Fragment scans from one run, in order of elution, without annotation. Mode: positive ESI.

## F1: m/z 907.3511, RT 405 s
907.537, 7
907.350, 100

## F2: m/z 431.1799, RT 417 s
431.180, 100
429.317, 44
415.142, 13

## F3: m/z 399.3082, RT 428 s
399.310, 100
160.073, 6
143.071, 9

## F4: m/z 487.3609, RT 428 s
487.359, 100
123.080, 5

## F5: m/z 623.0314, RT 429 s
623.032, 100
558.015, 30
541.008, 9
540.005, 78
477.989, 33
475.993, 21
457.985, 6
455.990, 17
415.972, 13
413.977, 12
393.973, 16
351.958, 7
331.956, 9
289.945, 7

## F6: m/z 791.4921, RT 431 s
791.493, 100
736.433, 3
735.427, 4
195.006, 1

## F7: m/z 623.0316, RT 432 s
623.031, 100
558.017, 30
541.011, 9
540.006, 87
477.990, 36
475.992, 20
455.987, 19
415.972, 12
413.976, 11
393.972, 22
353.955, 6
351.960, 9
331.953, 8
289.942, 5

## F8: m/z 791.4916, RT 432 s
791.490, 100
737.447, 1
736.432, 2
735.432, 6

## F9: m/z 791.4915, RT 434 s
791.491, 100
736.438, 3
735.429, 3
549.483, 3

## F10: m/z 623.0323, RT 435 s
623.032, 100
558.017, 31
541.008, 10
540.005, 88
477.989, 32
475.994, 21
457.985, 6
455.986, 17
415.973, 12
413.976, 11
393.970, 18
351.958, 9
331.955, 12
289.943, 5

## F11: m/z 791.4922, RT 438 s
791.493, 100
549.483, 5
198.973, 5

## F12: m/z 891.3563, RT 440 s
891.353, 100
415.146, 5

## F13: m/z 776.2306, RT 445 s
429.088, 18
373.085, 11
371.101, 37
360.030, 15
359.030, 54
357.067, 27
356.071, 31
355.071, 100
300.060, 16
299.063, 62
285.010, 20
281.052, 14
225.045, 25
223.064, 27

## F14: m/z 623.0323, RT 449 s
623.031, 100
558.019, 24
541.009, 11
540.006, 70
477.989, 30
475.994, 15
457.983, 6
455.985, 13
415.973, 12
413.976, 13
393.972, 17
351.962, 8
335.220, 14
331.954, 7

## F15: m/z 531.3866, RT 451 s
531.386, 100
458.400, 4
345.210, 14
291.204, 5
273.188, 5
107.968, 6
105.000, 77
71.088, 5

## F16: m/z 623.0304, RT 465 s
623.033, 100
558.018, 34
541.007, 13
540.007, 90
477.988, 33
475.993, 23
457.979, 6
455.989, 14
415.971, 13
413.975, 12
393.972, 17
351.959, 11
331.953, 11
289.941, 6

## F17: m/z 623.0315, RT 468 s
623.032, 100
559.024, 7
558.017, 28
541.013, 11
540.006, 83
477.990, 34
475.995, 23
455.986, 15
415.971, 7
413.979, 8
393.970, 11
353.957, 5
352.943, 5
351.962, 9

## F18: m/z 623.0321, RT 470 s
623.031, 100
558.015, 28
541.012, 9
540.006, 86
477.989, 25
475.993, 22
457.982, 5
455.988, 17
415.972, 13
413.981, 8
395.964, 5
393.970, 12
351.961, 5
331.954, 7

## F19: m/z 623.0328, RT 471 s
623.032, 100
558.016, 31
541.008, 11
540.004, 93
477.989, 43
475.994, 18
457.984, 9
455.987, 18
415.975, 11
413.978, 19
393.971, 23
351.958, 8
331.954, 7
289.944, 9

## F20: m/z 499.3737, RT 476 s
499.375, 11
274.185, 18
273.181, 100
271.165, 8

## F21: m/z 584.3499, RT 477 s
581.378, 4
500.378, 10
499.377, 34
275.190, 4
274.183, 24
273.180, 100
271.165, 17

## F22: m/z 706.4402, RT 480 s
706.439, 100
704.459, 6
703.459, 6
569.455, 10
565.482, 7
547.469, 10
478.221, 10
437.201, 7
413.206, 23
355.285, 17
185.989, 11
167.983, 9
164.008, 8
120.966, 6

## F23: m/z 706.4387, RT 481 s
706.440, 100
703.486, 4
663.397, 5
569.451, 6
547.475, 13
478.235, 8
413.205, 11
387.195, 8
355.284, 12
273.179, 12
185.992, 7
167.980, 23
164.008, 8
120.968, 8

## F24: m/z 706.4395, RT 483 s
706.440, 100
704.468, 7
703.448, 8
667.435, 6
663.383, 6
569.452, 18
547.469, 9
521.449, 5
478.234, 8
413.203, 13
355.285, 12
185.996, 5
167.982, 11
164.009, 9

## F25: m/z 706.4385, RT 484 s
706.439, 100
703.454, 5
667.432, 10
663.394, 6
569.455, 16
547.464, 8
478.226, 6
413.210, 10
301.210, 4
273.179, 6
271.163, 4
167.978, 11
164.009, 6
120.967, 7

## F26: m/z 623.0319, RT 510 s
623.032, 100
621.425, 15
620.445, 13
558.013, 20
541.002, 11
540.005, 77
477.988, 39
475.992, 33
455.990, 12
415.975, 11
413.977, 18
393.968, 13
351.959, 9
331.951, 10

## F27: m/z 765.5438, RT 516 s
765.543, 100
707.455, 2
706.449, 6

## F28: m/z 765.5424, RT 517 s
765.541, 100
707.445, 4
706.437, 6
680.417, 3

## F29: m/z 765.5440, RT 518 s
765.543, 100
707.441, 4
706.434, 5
198.976, 4

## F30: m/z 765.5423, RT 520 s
765.540, 100
707.449, 5
706.439, 12
626.451, 7

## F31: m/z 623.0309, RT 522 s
623.033, 91
621.428, 18
620.446, 20
558.022, 31
541.014, 14
540.004, 100
477.989, 31
475.990, 24
455.992, 14
411.984, 12
393.966, 32
353.956, 14
331.953, 13
176.072, 13

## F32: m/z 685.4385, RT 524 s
685.436, 100
683.426, 1
642.415, 1
641.414, 2
547.470, 2
544.437, 1
543.437, 6
522.460, 4
521.460, 3
226.949, 1
164.009, 6
120.967, 4

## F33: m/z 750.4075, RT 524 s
712.376, 14
711.380, 54
710.382, 39
709.379, 100
685.432, 8
607.389, 4
495.261, 6

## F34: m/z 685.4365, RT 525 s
685.436, 100
543.440, 1
521.459, 1
164.008, 1

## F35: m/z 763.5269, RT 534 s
763.527, 100
300.060, 5
299.059, 3
132.986, 2

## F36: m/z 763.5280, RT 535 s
763.527, 100
706.459, 4
589.475, 3
361.044, 3
299.059, 3
167.056, 3
101.072, 4

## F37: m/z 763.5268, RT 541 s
763.528, 100
707.445, 6
706.438, 14
226.952, 6

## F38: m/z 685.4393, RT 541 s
685.435, 100
642.418, 5
641.416, 19
548.474, 8
547.475, 13
544.438, 14
543.435, 25
522.463, 13
521.457, 19
385.174, 4
237.218, 4
164.009, 35
120.966, 13
95.084, 4

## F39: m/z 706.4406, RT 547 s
706.440, 100
663.394, 8
569.457, 22
547.471, 23
478.233, 6
450.199, 6
415.220, 6
413.206, 6
355.285, 8
273.181, 9
185.990, 14
167.980, 14
164.007, 22
120.966, 16

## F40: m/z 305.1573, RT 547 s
305.158, 100
303.143, 6

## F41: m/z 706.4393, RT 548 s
706.441, 100
667.435, 11
569.455, 21
548.479, 7
547.471, 21
480.245, 5
450.196, 7
356.289, 5
355.284, 11
226.951, 5
185.990, 11
167.980, 13
164.009, 20
120.968, 15

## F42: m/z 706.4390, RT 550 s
706.441, 100
667.438, 10
663.398, 7
569.457, 31
547.472, 21
414.221, 5
413.211, 8
385.175, 11
355.282, 21
353.271, 5
226.951, 7
167.979, 8
164.009, 26
120.967, 10

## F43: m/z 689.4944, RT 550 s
549.481, 12
548.475, 41
547.473, 100
311.262, 7
280.263, 7
237.221, 10
219.210, 6
137.134, 4
109.102, 5
95.085, 5

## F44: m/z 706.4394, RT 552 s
706.439, 100
667.432, 15
569.454, 45
563.500, 7
547.471, 20
413.207, 10
355.287, 31
239.239, 7
226.952, 41
185.990, 8
167.983, 14
164.008, 39
158.964, 10
120.967, 16

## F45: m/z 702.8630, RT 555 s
430.913, 7
362.927, 14
294.937, 5
226.952, 100
158.964, 23
90.978, 7

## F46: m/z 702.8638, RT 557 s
563.505, 6
362.929, 9
355.284, 12
226.952, 100
158.965, 18
90.977, 4

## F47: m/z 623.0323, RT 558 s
623.031, 89
558.017, 26
541.010, 10
540.006, 100
477.991, 28
475.994, 14
457.984, 7
455.989, 11
415.973, 11
413.976, 11
393.970, 18
333.952, 6
331.952, 9
289.942, 6

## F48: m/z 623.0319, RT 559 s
623.033, 100
558.018, 30
541.007, 12
540.005, 91
477.989, 34
475.994, 22
455.988, 17
415.972, 11
413.978, 11
393.970, 21
351.959, 6
331.956, 10
289.942, 6
125.992, 5

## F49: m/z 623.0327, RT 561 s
623.033, 100
558.015, 28
541.011, 12
540.007, 81
477.989, 36
475.992, 26
455.986, 18
415.972, 11
413.976, 13
393.970, 18
351.962, 9
331.953, 10
290.927, 5
289.944, 6

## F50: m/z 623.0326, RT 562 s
623.032, 98
558.016, 33
541.007, 8
540.006, 100
477.990, 40
475.994, 18
457.985, 7
455.987, 19
415.973, 14
413.976, 11
393.970, 22
351.961, 11
331.954, 11
289.943, 9

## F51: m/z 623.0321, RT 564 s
623.033, 100
558.017, 36
541.008, 12
540.006, 96
477.988, 34
475.993, 23
457.983, 7
455.985, 17
415.974, 9
413.978, 16
393.970, 21
351.959, 9
331.953, 11
289.943, 9

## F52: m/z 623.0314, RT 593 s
623.032, 100
558.016, 30
541.009, 11
540.005, 89
477.989, 34
475.993, 20
457.984, 6
455.987, 16
415.972, 13
413.979, 14
393.969, 18
351.960, 9
331.954, 11
289.944, 7

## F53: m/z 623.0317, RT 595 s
623.032, 100
558.016, 28
541.008, 8
540.005, 84
477.989, 30
475.993, 17
457.982, 5
455.986, 16
415.972, 11
413.976, 11
393.971, 16
351.959, 6
331.954, 9
289.944, 4

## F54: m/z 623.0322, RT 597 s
623.032, 100
558.017, 32
541.008, 11
540.006, 86
477.989, 34
475.993, 18
457.981, 7
455.986, 16
415.973, 14
413.977, 16
393.969, 19
351.960, 8
331.954, 8
289.943, 6

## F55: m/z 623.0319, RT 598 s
623.033, 100
558.018, 31
541.007, 9
540.006, 90
477.989, 33
475.994, 19
457.984, 6
455.987, 16
415.972, 12
413.979, 10
393.970, 19
351.960, 8
331.954, 10
289.943, 6

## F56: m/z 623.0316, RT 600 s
623.032, 100
558.017, 28
541.009, 9
540.006, 90
477.989, 34
475.993, 19
457.982, 5
455.987, 17
415.972, 12
413.976, 15
393.971, 18
351.959, 8
331.954, 12
289.943, 6

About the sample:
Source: Escherichia coli
MS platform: impact HD
Extract: methanol-water (4:1)
Genotype: carries pCap05 vector with Akkermansia BGC
Strain: BL21
Project: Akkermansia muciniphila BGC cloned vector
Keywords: Gut microbiome, Akkermansia muciniphila
